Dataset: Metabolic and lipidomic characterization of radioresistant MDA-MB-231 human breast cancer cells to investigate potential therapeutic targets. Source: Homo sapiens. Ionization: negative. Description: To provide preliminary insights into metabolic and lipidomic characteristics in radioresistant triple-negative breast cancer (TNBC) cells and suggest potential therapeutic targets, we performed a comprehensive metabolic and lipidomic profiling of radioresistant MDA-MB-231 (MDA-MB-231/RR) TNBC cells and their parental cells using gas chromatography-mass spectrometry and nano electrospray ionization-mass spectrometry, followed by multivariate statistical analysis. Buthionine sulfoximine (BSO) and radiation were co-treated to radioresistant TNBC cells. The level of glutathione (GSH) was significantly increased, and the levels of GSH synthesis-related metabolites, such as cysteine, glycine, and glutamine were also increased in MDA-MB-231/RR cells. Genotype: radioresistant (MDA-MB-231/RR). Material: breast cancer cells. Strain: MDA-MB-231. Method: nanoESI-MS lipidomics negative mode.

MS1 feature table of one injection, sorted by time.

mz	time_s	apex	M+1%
835.5	6	4.2e3	58
615.1	6	3.7e3	-
578.0	6	6.9e3	-
804.7	6	3.3e3	-
762.2	6	3.3e3	68
718.6	6	7.1e3	-
534.2	6	4.9e3	-
630.3	6	4.3e3	-
557.8	6	3.6e3	-
632.4	6	3.6e3	-
1065.3	6	3.5e3	-
599.7	6	3.4e3	-
549.6	6	3.3e3	-
722.7	6	3.1e3	60
863.6	7	4.4e3	-
551.0	7	3.6e3	-
1041.7	7	3.5e3	-
759.5	7	5.1e3	-
1040.1	7	3.1e3	-
644.1	7	3.0e3	-
609.8	7	6.0e3	-
632.2	7	5.9e3	-
540.1	7	4.0e3	36
775.5	7	3.3e3	-
536.0	7	6.6e3	-
592.2	7	6.0e3	-
559.7	7	4.4e3	-
615.4	7	4.0e3	-
606.1	7	3.7e3	-
1056.5	7	3.0e3	-
561.1	7	7.1e3	-
511.1	7	4.6e3	-
538.6	7	4.4e3	-
693.5	7	3.1e3	56
609.7	7	5.6e3	-
509.1	7	4.8e3	-
575.8	7	4.7e3	-
558.0	7	4.3e3	-
1064.8	7	4.2e3	-
774.6	7	3.4e3	-
